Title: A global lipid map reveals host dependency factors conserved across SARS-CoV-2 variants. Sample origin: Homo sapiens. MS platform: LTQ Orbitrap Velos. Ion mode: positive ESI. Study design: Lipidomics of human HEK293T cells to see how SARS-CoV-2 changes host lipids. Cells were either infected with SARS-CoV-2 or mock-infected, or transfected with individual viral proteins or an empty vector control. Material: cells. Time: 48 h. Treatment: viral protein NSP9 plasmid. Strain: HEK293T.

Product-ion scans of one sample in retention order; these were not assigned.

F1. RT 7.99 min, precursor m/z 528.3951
very strong [> 60 %]:
510.410
strong [25–60 %]:
184.008
medium [5–25 %]:
509.450, 511.412

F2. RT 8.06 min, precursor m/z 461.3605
very strong [> 60 %]:
443.184
strong [25–60 %]:
384.362, 444.527
medium [5–25 %]:
99.126, 148.952, 287.134, 289.253, 305.314, 311.368, 313.150, 322.321, 357.174, 369.159, 380.362, 385.315, 400.399, 417.457, 426.479, 430.474
weak [≤ 5 %]:
109.106, 209.217, 405.347

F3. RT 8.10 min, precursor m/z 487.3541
very strong [> 60 %]:
470.359
strong [25–60 %]:
347.337
medium [5–25 %]:
346.374, 469.508
weak [≤ 5 %]:
427.260

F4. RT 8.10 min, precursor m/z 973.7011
very strong [> 60 %]:
487.396
medium [5–25 %]:
346.367, 469.291, 486.519, 912.728

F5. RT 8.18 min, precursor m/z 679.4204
very strong [> 60 %]:
661.490, 662.441
strong [25–60 %]:
401.279
medium [5–25 %]:
301.221, 618.497, 660.610
weak [≤ 5 %]:
292.163, 323.242, 379.174, 400.313, 423.310, 574.394, 617.523, 636.442

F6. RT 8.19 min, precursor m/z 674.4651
very strong [> 60 %]:
545.309, 601.244
strong [25–60 %]:
583.457, 656.905
medium [5–25 %]:
461.406, 489.261, 527.439, 531.395, 544.216, 546.308, 589.329, 592.325, 599.099, 600.360, 602.169, 613.110, 614.475, 615.437, 638.726, 639.549, 655.808, 657.623

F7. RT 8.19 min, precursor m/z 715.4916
very strong [> 60 %]:
697.472
strong [25–60 %]:
383.272, 527.481, 612.301, 715.502
medium [5–25 %]:
197.153, 385.038, 411.181, 425.427, 459.199, 491.533, 502.272, 531.235, 573.471, 630.347, 633.521, 654.345, 655.520, 657.644, 667.564, 679.645, 698.532

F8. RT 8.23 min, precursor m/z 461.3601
very strong [> 60 %]:
403.388, 443.447
strong [25–60 %]:
387.325, 444.468
medium [5–25 %]:
99.100, 122.994, 149.063, 163.052, 289.191, 312.327, 318.026, 374.416, 377.055, 393.206, 416.660, 417.421, 418.942, 420.055, 425.314, 441.520, 452.115, 452.937

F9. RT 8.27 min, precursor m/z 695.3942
very strong [> 60 %]:
613.351, 639.491
strong [25–60 %]:
403.247, 438.346, 506.596, 551.699, 579.569, 635.439, 663.674
medium [5–25 %]:
251.730, 437.297, 439.344, 511.700, 543.580, 575.305, 603.421, 623.425, 634.349, 637.168, 638.013, 657.510, 675.524

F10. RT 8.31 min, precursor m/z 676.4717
very strong [> 60 %]:
184.086
strong [25–60 %]:
546.747, 547.455, 658.599
medium [5–25 %]:
281.207, 291.105, 331.253, 422.464, 531.338, 535.444, 544.624, 545.296, 559.559, 576.261, 594.638, 602.204, 603.540, 615.524, 616.792, 618.960, 641.379, 659.611

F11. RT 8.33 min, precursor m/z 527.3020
very strong [> 60 %]:
527.303
strong [25–60 %]:
163.113
medium [5–25 %]:
149.061, 365.196, 471.244
weak [≤ 5 %]:
119.879, 133.087, 160.906, 202.098, 205.124, 213.833, 280.152, 284.276, 298.145, 305.176, 307.928, 324.036, 333.825, 496.853, 507.375, 514.424, 516.656

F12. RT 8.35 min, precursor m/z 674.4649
very strong [> 60 %]:
545.270, 657.467
strong [25–60 %]:
601.325, 639.366, 656.398
medium [5–25 %]:
368.725, 527.398, 531.390, 543.574, 551.505, 557.464, 583.442, 589.361, 599.725, 600.510, 612.769, 613.536, 614.432, 615.412, 616.515, 622.081, 641.508

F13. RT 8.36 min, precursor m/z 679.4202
very strong [> 60 %]:
662.476
strong [25–60 %]:
661.368
medium [5–25 %]:
401.236, 597.322
weak [≤ 5 %]:
247.101, 279.184, 292.271, 301.275, 402.386, 490.352, 491.242, 530.438, 535.627, 618.662, 619.548, 621.465

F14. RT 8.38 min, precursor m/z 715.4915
very strong [> 60 %]:
633.207, 697.202
strong [25–60 %]:
177.105, 321.314, 431.142, 453.205, 499.476, 531.509, 569.517, 575.559, 625.433, 630.353, 646.719, 656.035, 657.579, 680.586, 689.320, 697.876, 698.538
medium [5–25 %]:
543.531, 565.483, 613.284

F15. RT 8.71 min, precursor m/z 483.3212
very strong [> 60 %]:
227.142
medium [5–25 %]:
125.140, 171.164, 401.393, 422.393, 423.410, 425.421, 465.484, 466.438
weak [≤ 5 %]:
97.101, 139.086, 269.303, 283.261, 339.324, 364.314, 398.303, 405.490, 434.473, 464.844, 475.401

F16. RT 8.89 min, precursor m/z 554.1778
very strong [> 60 %]:
287.337, 536.557, 537.468
strong [25–60 %]:
511.469, 535.659
medium [5–25 %]:
241.218, 282.197, 283.327, 313.252, 367.376, 414.213, 424.271, 437.959, 465.365, 469.277, 472.772, 482.199, 492.559, 493.348, 496.407, 510.350, 522.494

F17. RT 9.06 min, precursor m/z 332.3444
very strong [> 60 %]:
136.073, 182.144, 184.048, 186.113, 200.113, 236.143, 247.016
strong [25–60 %]:
146.145, 232.159, 254.148, 264.314, 286.109
medium [5–25 %]:
212.221, 250.067, 270.972

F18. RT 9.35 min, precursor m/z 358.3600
very strong [> 60 %]:
339.381
strong [25–60 %]:
340.413
medium [5–25 %]:
128.125, 283.901, 296.097
weak [≤ 5 %]:
232.245, 299.276, 301.360

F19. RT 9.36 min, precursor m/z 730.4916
very strong [> 60 %]:
601.186, 713.658
strong [25–60 %]:
583.304, 645.425, 671.378, 673.178, 712.668
medium [5–25 %]:
184.091, 428.967, 458.671, 463.388, 477.719, 489.345, 542.258, 545.488, 604.728, 625.756, 648.136, 654.354, 656.818, 685.934, 711.658

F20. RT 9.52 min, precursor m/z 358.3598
very strong [> 60 %]:
268.334
strong [25–60 %]:
145.146
medium [5–25 %]:
89.083, 106.120, 146.030, 186.091, 266.207, 269.313, 341.277

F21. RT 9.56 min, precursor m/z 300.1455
very strong [> 60 %]:
300.145
weak [≤ 5 %]:
149.852, 158.164, 183.897, 245.840, 268.264, 269.267, 279.319, 282.245, 282.277

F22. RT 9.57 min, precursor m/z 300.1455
very strong [> 60 %]:
268.327
strong [25–60 %]:
283.250
medium [5–25 %]:
149.173, 269.311, 284.013
weak [≤ 5 %]:
150.172, 197.930, 199.228, 272.075, 273.311, 281.331

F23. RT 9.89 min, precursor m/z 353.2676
very strong [> 60 %]:
353.267
weak [≤ 5 %]:
97.101, 111.153, 128.954, 151.899, 151.938, 158.185, 163.923, 191.906, 208.901, 237.928, 269.197, 281.066, 349.123

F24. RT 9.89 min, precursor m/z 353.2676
very strong [> 60 %]:
335.322
strong [25–60 %]:
293.295
medium [5–25 %]:
115.147, 129.004, 151.089, 153.053, 163.194, 171.210, 183.103, 211.137, 233.212, 236.235, 249.236, 251.155, 256.069, 267.223, 281.239, 282.157, 289.156, 295.295, 305.366, 307.172

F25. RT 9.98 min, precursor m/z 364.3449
very strong [> 60 %]:
272.318, 290.337
strong [25–60 %]:
346.370
medium [5–25 %]:
345.409
weak [≤ 5 %]:
252.211, 270.334, 346.983

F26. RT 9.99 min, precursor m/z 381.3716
very strong [> 60 %]:
128.954, 133.843, 181.138, 252.065, 255.267, 285.090
strong [25–60 %]:
108.872, 117.133, 140.068, 165.947, 324.964

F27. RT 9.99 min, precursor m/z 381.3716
very strong [> 60 %]:
364.399
strong [25–60 %]:
346.431, 363.301
medium [5–25 %]:
321.283
weak [≤ 5 %]:
252.253, 289.303, 297.057, 323.048

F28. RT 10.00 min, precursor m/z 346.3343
very strong [> 60 %]:
121.083, 135.108, 328.407
strong [25–60 %]:
81.078, 83.105, 96.068, 109.104, 111.125, 112.153, 113.074, 122.035, 136.092, 149.095, 150.147, 172.178
medium [5–25 %]:
107.146, 116.159, 123.158, 128.125, 129.113, 137.174, 139.163

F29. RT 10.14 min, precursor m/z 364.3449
very strong [> 60 %]:
272.316
strong [25–60 %]:
290.324, 346.393
medium [5–25 %]:
254.277, 271.318, 345.408
weak [≤ 5 %]:
103.123, 149.104, 232.041, 247.245, 248.259, 289.326

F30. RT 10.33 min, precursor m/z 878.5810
very strong [> 60 %]:
693.424, 749.315
strong [25–60 %]:
731.465
medium [5–25 %]:
527.404, 577.860, 636.719, 637.325, 675.449, 692.187, 747.242, 748.088, 750.461, 787.640, 805.196, 843.758, 861.886
weak [≤ 5 %]:
471.399, 583.395, 605.758, 619.371, 804.185, 860.126

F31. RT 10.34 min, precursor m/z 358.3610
very strong [> 60 %]:
339.385
strong [25–60 %]:
340.342
medium [5–25 %]:
106.142, 145.113
weak [≤ 5 %]:
88.105, 107.080, 269.221, 270.028

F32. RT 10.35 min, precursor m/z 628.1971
very strong [> 60 %]:
371.108, 610.579, 611.555
strong [25–60 %]:
341.391, 609.474
medium [5–25 %]:
223.095, 311.295, 342.089, 411.132, 415.260, 445.253, 477.547, 510.338, 545.367, 552.378, 554.024, 564.254, 567.398, 570.403, 582.595, 593.416, 600.412

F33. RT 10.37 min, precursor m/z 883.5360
very strong [> 60 %]:
605.452, 661.432
medium [5–25 %]:
575.423, 583.429, 606.468, 623.555, 631.413, 662.539, 796.946
weak [≤ 5 %]:
387.194, 443.242, 801.439, 865.367

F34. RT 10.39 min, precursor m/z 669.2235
very strong [> 60 %]:
571.669, 587.216, 609.299, 651.626
strong [25–60 %]:
338.328, 356.799, 570.770, 584.366, 593.420, 595.575, 611.257, 623.770
medium [5–25 %]:
313.390, 363.099, 405.409, 413.297, 495.424, 549.508, 579.615, 600.145, 625.649, 650.541

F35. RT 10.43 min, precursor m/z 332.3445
very strong [> 60 %]:
95.080, 130.953, 264.309, 272.234, 312.826, 315.215
strong [25–60 %]:
71.928, 206.188, 247.192, 296.259
medium [5–25 %]:
91.030, 105.998, 241.094

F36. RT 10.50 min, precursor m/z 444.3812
very strong [> 60 %]:
426.348, 427.269
strong [25–60 %]:
386.265
medium [5–25 %]:
132.163, 139.175, 235.001, 312.699, 315.190, 324.269, 326.340, 337.257, 338.317, 339.370, 341.348, 354.160, 356.309, 357.432, 371.282, 385.183, 400.190, 400.804, 429.211

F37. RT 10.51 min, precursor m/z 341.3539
very strong [> 60 %]:
296.296
medium [5–25 %]:
341.355

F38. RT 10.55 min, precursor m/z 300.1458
very strong [> 60 %]:
300.145
weak [≤ 5 %]:
90.919, 160.864, 202.052, 209.813, 213.822, 261.819, 268.265, 282.278

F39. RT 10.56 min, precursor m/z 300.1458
very strong [> 60 %]:
268.312, 282.217, 283.325
strong [25–60 %]:
240.115, 264.142, 269.319
medium [5–25 %]:
101.063, 149.953, 255.264, 257.105, 271.253, 280.906
weak [≤ 5 %]:
70.038, 173.121, 194.082, 208.181, 215.168, 226.254

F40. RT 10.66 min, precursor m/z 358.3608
very strong [> 60 %]:
339.421
strong [25–60 %]:
340.331
medium [5–25 %]:
106.114, 145.140
weak [≤ 5 %]:
88.023, 128.839, 270.097, 276.091, 300.330, 302.307, 327.176

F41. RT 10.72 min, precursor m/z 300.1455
very strong [> 60 %]:
300.146
weak [≤ 5 %]:
93.914, 134.872, 145.854, 180.936, 215.146, 238.051, 247.132, 268.264, 269.268, 282.282, 287.801

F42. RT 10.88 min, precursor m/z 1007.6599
very strong [> 60 %]:
922.421, 933.503
strong [25–60 %]:
309.186, 503.204, 639.593, 651.284, 700.807, 745.287, 903.796, 924.952, 925.696, 926.661, 946.937, 948.640, 949.656, 990.072, 990.820
medium [5–25 %]:
745.949, 777.755, 873.452, 934.171, 981.655

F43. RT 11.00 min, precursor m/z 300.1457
very strong [> 60 %]:
300.146
weak [≤ 5 %]:
268.265

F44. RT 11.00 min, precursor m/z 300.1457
very strong [> 60 %]:
268.333, 282.266, 283.187
strong [25–60 %]:
269.299
medium [5–25 %]:
203.030, 208.197, 212.196, 226.197, 227.172, 240.068, 254.151, 257.188, 263.240, 264.216, 266.164, 271.235, 273.240
weak [≤ 5 %]:
144.075, 198.905, 281.264, 284.207

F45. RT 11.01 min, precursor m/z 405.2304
very strong [> 60 %]:
387.337
strong [25–60 %]:
386.477
medium [5–25 %]:
85.045, 89.088, 151.142, 177.132, 195.180, 225.128, 238.252, 263.245, 313.272, 322.975, 325.270, 331.301, 335.359, 345.346, 347.280, 361.331, 363.423, 373.435, 388.422
weak [≤ 5 %]:
368.456

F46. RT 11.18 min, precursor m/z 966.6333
very strong [> 60 %]:
893.411
strong [25–60 %]:
429.007, 868.916, 884.558, 949.755
medium [5–25 %]:
623.584, 638.477, 639.665, 660.867, 682.369, 690.559, 703.708, 730.868, 750.455, 846.462, 877.041, 881.160, 891.516, 897.924, 922.603, 923.743, 931.814

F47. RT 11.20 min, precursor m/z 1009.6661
very strong [> 60 %]:
924.852, 927.409, 991.693
strong [25–60 %]:
314.300, 591.506, 640.526, 699.382, 838.526, 863.864, 864.871, 883.033, 893.403, 894.631, 896.673, 932.650, 934.012, 949.296, 965.613, 992.863
medium [5–25 %]:
754.684, 840.037, 966.812

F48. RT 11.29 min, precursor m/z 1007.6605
very strong [> 60 %]:
925.557, 947.755, 969.292
strong [25–60 %]:
641.549, 703.378, 926.221, 939.038, 946.593, 949.801, 963.136
medium [5–25 %]:
307.357, 697.594, 819.483, 824.790, 841.916, 857.486, 889.622, 922.628, 929.729, 948.400, 950.570, 990.047

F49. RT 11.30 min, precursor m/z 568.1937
very strong [> 60 %]:
519.268
strong [25–60 %]:
368.401, 371.156, 510.389, 550.545, 551.423
medium [5–25 %]:
213.223, 279.236, 283.249, 352.668, 355.423, 420.468, 433.403, 483.168, 484.735, 506.425, 509.310, 524.239, 549.454, 552.112, 556.535, 559.986

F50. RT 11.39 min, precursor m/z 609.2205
very strong [> 60 %]:
527.220, 591.658
strong [25–60 %]:
592.526, 600.469
medium [5–25 %]:
234.165, 270.950, 281.245, 307.157, 309.122, 333.024, 371.256, 372.679, 393.322, 445.323, 473.160, 493.727, 524.501, 532.550, 548.636, 549.635, 564.612, 590.573

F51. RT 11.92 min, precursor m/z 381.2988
very strong [> 60 %]:
380.351, 381.299
medium [5–25 %]:
381.354
weak [≤ 5 %]:
380.267, 381.205

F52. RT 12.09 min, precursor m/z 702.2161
very strong [> 60 %]:
445.182, 685.696
strong [25–60 %]:
429.124, 603.512, 656.657, 658.468, 684.340
medium [5–25 %]:
166.029, 229.191, 285.147, 371.105, 411.363, 508.418, 559.503, 616.894, 620.407, 627.461, 642.697, 643.622, 644.302, 666.345, 683.013

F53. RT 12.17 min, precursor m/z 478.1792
very strong [> 60 %]:
420.480
strong [25–60 %]:
371.197, 393.385, 460.508
medium [5–25 %]:
152.059, 225.139, 240.235, 302.255, 311.347, 320.345, 328.861, 338.021, 352.257, 364.444, 397.393, 399.403, 410.042, 419.371, 440.428, 450.426, 459.499, 461.471

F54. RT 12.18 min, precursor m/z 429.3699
very strong [> 60 %]:
341.176
strong [25–60 %]:
371.153
medium [5–25 %]:
164.986, 205.157, 211.012, 213.173, 255.154, 261.047, 289.117, 299.300, 301.134, 303.125, 310.683, 318.948, 342.052, 344.259, 359.205, 372.200, 392.297, 393.415, 397.177, 410.888

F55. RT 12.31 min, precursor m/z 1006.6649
very strong [> 60 %]:
709.147, 765.210
strong [25–60 %]:
820.783, 821.467
medium [5–25 %]:
599.331, 635.144, 653.359, 675.405, 691.322, 707.885, 711.507, 731.423, 747.464, 763.794, 766.028, 803.495, 819.598
weak [≤ 5 %]:
543.251, 876.823, 877.603, 948.618, 970.968

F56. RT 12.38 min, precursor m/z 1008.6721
very strong [> 60 %]:
766.189, 767.227, 823.456
strong [25–60 %]:
709.292, 710.246, 711.279, 804.982, 821.532, 822.523, 919.674
medium [5–25 %]:
544.497, 600.673, 635.994, 637.536, 655.513, 676.976, 691.695, 707.850, 733.564, 804.023, 879.485, 991.365

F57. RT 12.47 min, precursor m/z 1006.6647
very strong [> 60 %]:
709.359, 764.684, 765.445, 821.546
strong [25–60 %]:
599.371, 653.297, 708.718, 731.515, 820.699
medium [5–25 %]:
474.342, 635.136, 655.493, 675.486, 747.528, 749.208, 763.615, 766.340, 803.387, 877.613, 924.486, 933.120, 948.530

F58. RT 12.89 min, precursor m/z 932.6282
very strong [> 60 %]:
914.820
strong [25–60 %]:
522.523, 564.023, 672.508, 872.655, 873.380, 900.741, 909.908
medium [5–25 %]:
219.213, 232.179, 237.105, 386.091, 606.245, 650.240, 733.507, 816.989, 831.620, 848.019, 848.755, 851.449, 874.390, 897.777

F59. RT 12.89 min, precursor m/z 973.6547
very strong [> 60 %]:
555.289, 617.247, 955.659
strong [25–60 %]:
635.331, 905.411
medium [5–25 %]:
326.270, 407.203, 559.561, 629.288, 669.130, 673.713, 719.838, 770.537, 787.008, 853.726, 881.916, 888.572, 891.283, 899.619, 917.796, 937.992, 941.875

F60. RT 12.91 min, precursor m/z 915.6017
very strong [> 60 %]:
857.595
strong [25–60 %]:
526.339, 538.686, 770.776, 839.430, 855.790, 878.706, 880.699
medium [5–25 %]:
266.028, 294.250, 521.600, 527.120, 559.181, 587.174, 687.670, 691.536, 751.204, 775.545, 833.464, 834.196, 847.174, 898.008

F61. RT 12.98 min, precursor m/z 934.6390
very strong [> 60 %]:
731.637, 749.495
strong [25–60 %]:
693.363, 748.602, 787.630, 843.787, 899.609
medium [5–25 %]:
537.904, 641.619, 692.455, 747.743, 804.985, 805.620, 816.657, 847.595, 849.045, 850.722, 852.480, 866.951, 874.479, 876.849, 916.734

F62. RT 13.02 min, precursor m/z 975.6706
very strong [> 60 %]:
883.249, 893.492, 906.316, 918.557, 919.568
strong [25–60 %]:
327.103, 464.407, 651.688, 675.676, 799.610, 810.742, 892.450, 915.560, 954.909, 959.636
medium [5–25 %]:
641.499, 646.936, 743.755, 786.357, 855.965, 894.177, 934.873

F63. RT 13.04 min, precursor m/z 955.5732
very strong [> 60 %]:
677.383
strong [25–60 %]:
663.520, 695.481, 898.689, 899.716
medium [5–25 %]:
284.351, 317.005, 417.782, 595.262, 598.091, 639.357, 671.763, 676.461, 691.600, 701.178, 857.114, 869.929, 882.648, 909.638, 911.850, 925.654, 938.690
